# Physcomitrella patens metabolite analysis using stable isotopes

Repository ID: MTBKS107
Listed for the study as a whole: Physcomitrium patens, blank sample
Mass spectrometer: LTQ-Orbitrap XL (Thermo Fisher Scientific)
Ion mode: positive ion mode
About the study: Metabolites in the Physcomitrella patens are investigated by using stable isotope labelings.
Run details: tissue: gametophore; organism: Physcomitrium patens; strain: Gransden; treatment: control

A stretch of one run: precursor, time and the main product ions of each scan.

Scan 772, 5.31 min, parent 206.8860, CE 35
strong (>30%): 122.9655

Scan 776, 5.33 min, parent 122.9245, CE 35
strong (>30%): 113.8303
medium (5-30%): 78.1440 81.1338 86.3372 95.1653 99.5429

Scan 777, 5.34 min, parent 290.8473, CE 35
strong (>30%): 206.8506
weak (<5%): 123.0453

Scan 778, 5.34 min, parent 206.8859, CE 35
strong (>30%): 122.9698

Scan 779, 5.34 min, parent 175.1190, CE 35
strong (>30%): 60.1870 116.0933 130.1771 157.1438 158.1420
medium (5-30%): 70.2046 112.2233
weak (<5%): 72.1356 114.2278 140.2009

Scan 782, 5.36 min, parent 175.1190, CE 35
strong (>30%): 130.1512 157.1654 158.1259
medium (5-30%): 112.1449
weak (<5%): 113.1356 114.1319 131.1631 141.1292

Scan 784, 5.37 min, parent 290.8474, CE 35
strong (>30%): 206.8549
weak (<5%): 123.0091

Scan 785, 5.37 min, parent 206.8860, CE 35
strong (>30%): 123.0815

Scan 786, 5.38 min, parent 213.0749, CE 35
strong (>30%): 196.0611
medium (5-30%): 195.3190

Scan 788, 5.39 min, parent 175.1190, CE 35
strong (>30%): 116.0655 130.1400 157.1261 158.1617
weak (<5%): 114.1532 140.0830

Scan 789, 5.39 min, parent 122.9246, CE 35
strong (>30%): 114.1224
medium (5-30%): 79.1109 95.1269 96.1185

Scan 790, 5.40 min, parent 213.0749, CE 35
strong (>30%): 196.1018
medium (5-30%): 195.2861

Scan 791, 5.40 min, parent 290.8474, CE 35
strong (>30%): 206.8411
weak (<5%): 123.0455

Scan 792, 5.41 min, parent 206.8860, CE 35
strong (>30%): 123.0095

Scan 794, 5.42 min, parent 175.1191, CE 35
strong (>30%): 116.0936 130.1690 157.1364 158.1461
weak (<5%): 117.1404 131.1353 133.1655 140.0677

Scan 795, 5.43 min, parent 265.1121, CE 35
strong (>30%): 122.0878 144.0946
weak (<5%): 81.1163 156.1437

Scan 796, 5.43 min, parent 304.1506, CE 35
strong (>30%): 286.1859
weak (<5%): 185.1556

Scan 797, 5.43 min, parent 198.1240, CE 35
strong (>30%): 154.1809
medium (5-30%): 95.1196
weak (<5%): 60.1753

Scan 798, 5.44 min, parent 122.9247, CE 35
strong (>30%): 81.1159
medium (5-30%): 114.0653
weak (<5%): 96.1217 104.1392

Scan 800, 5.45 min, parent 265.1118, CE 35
strong (>30%): 122.1396 144.0884
weak (<5%): 123.1183 156.0332

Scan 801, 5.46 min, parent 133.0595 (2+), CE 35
strong (>30%): 122.1447 123.1729 124.1685 144.1627 235.2094
medium (5-30%): 81.1980 112.0945 113.0412 118.0896 143.0830
weak (<5%): 97.9634 99.1672 100.1362 101.1642 103.1908 110.1577 111.2085 114.1662 125.1379 126.2297 145.0902 149.1323 221.1959 236.2366

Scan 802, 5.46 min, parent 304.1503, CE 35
strong (>30%): 286.1514
weak (<5%): 185.1897

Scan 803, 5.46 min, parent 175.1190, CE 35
strong (>30%): 116.1101 130.1504 157.1271 158.1296
weak (<5%): 114.1344 140.1526

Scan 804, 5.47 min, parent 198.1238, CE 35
strong (>30%): 154.1369
medium (5-30%): 95.2332
weak (<5%): 60.2514

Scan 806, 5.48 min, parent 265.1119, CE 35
strong (>30%): 122.1447 144.1149
weak (<5%): 145.1910 156.0566

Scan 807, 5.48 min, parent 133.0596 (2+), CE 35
strong (>30%): 122.0997 123.1625 124.1904 143.0859 144.1523
medium (5-30%): 81.1565 112.0896 113.0662 118.1136 235.1747
weak (<5%): 99.2112 100.1599 101.2427 103.1045 110.1537 111.0422 115.9119 125.0931 126.2022 145.1763 149.1955 221.0392 236.2380

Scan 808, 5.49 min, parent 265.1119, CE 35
strong (>30%): 122.1509 123.0965 144.1442 145.0669
medium (5-30%): 156.0510 157.0776
weak (<5%): 85.0576 126.1412 127.1587 248.0957 249.2475

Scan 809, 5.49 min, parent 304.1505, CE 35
strong (>30%): 286.1741
weak (<5%): 185.1243

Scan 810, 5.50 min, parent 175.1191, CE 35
strong (>30%): 130.1714 157.1039 158.1277
medium (5-30%): 112.1149
weak (<5%): 114.1398 122.0877 140.1255

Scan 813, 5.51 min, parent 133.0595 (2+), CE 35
strong (>30%): 122.0843 123.1687 124.2144 144.0869 235.1301
medium (5-30%): 81.1679 112.0936 113.1159 118.1173 126.0612 143.0427 149.1966
weak (<5%): 74.3285 87.0357 99.1409 100.1329 125.2337 145.1815 236.0507

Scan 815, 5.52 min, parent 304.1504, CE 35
strong (>30%): 286.1699
weak (<5%): 185.2254

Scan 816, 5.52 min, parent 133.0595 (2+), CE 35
strong (>30%): 122.0708 123.1095 124.2315 144.0891
medium (5-30%): 81.1037 87.1056 112.0767 113.0574 118.1171 143.0405 235.1690
weak (<5%): 99.1168 100.0965 100.9847 101.7615 103.1078 109.8264 111.0092 114.1850 125.1852 126.1855 145.1722 146.1419 149.1563 150.0878 224.1738 236.1982

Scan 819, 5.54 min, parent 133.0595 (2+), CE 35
strong (>30%): 81.1847 87.1255 122.1218 123.1287 124.1771 144.1124
medium (5-30%): 112.0751 113.1328 118.0308 126.0718 143.0787 235.1443
weak (<5%): 65.1616 76.2105 88.2956 99.1204 100.0873 102.9421 109.9872 114.0710 114.9675 116.0475 118.8103 125.2524 145.0574 149.1516 221.2130 236.3183

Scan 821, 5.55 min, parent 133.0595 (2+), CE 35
strong (>30%): 81.1497 87.1342 122.1906 123.1158 124.2344 144.1262
medium (5-30%): 112.1975 113.1312 118.1959 143.0499 145.2123 235.1339 236.0590
weak (<5%): 88.1430 99.1875 100.0586 101.5466 110.2144 111.2838 114.0053 114.9886 116.2050 125.2838 126.2005 149.0857 194.3596 220.8563

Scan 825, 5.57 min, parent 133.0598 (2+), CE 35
strong (>30%): 87.1108 123.1333 124.1890
medium (5-30%): 81.1908 113.1431 115.9873 122.1367 143.0092 144.1092 235.1884
weak (<5%): 76.0732 88.0751 98.9593 100.0843 110.3788 112.1556 118.1730 125.1185 126.2153 149.1171

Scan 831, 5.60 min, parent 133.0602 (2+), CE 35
strong (>30%): 87.1350
medium (5-30%): 116.0815 123.1695 124.0699
weak (<5%): 81.1063 88.1389 113.0834 114.7512 122.1260 143.0485 144.0771 235.2224

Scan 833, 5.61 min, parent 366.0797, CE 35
strong (>30%): 242.8192 260.9199
medium (5-30%): 106.0933 224.8951 260.3000
weak (<5%): 127.1432 204.0166 207.0916 246.0123 322.1430 348.0024

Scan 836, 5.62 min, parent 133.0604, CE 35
strong (>30%): 87.1059
medium (5-30%): 88.1200 116.1407
weak (<5%): 114.9500 122.9400 124.1590

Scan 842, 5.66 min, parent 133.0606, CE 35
strong (>30%): 87.1171 116.0231
medium (5-30%): 88.0999
weak (<5%): 123.1388

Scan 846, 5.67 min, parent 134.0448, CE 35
strong (>30%): 88.1117 115.9924
weak (<5%): 123.0929

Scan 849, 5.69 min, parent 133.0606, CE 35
strong (>30%): 87.1018
medium (5-30%): 116.0365
weak (<5%): 88.1534 114.9473 123.2188 124.1804

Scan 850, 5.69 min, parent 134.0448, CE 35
strong (>30%): 88.1660 116.0401
medium (5-30%): 87.2519
weak (<5%): 74.0863

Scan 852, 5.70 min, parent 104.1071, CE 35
strong (>30%): 60.1439
weak (<5%): 58.2311

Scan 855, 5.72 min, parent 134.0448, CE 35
strong (>30%): 88.1246 116.0051
weak (<5%): 74.1521 87.3206

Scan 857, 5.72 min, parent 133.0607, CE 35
strong (>30%): 87.1219
medium (5-30%): 116.1278
weak (<5%): 88.0987 113.0587 115.1333 122.1031 123.1034 124.1472

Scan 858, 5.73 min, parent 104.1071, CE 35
strong (>30%): 60.1730
weak (<5%): 58.1217

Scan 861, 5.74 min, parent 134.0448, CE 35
strong (>30%): 88.0806 116.0065
weak (<5%): 74.1303 87.2702

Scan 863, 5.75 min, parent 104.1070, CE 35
strong (>30%): 60.1593
medium (5-30%): 87.2104
weak (<5%): 58.0283 60.8234 86.2828

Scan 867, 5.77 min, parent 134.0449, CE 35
strong (>30%): 88.0811 116.0195
weak (<5%): 74.1359

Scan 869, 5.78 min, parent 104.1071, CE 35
strong (>30%): 60.2160 86.1369 87.1388

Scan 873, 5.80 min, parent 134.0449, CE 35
strong (>30%): 88.0827 115.9944
weak (<5%): 74.1749
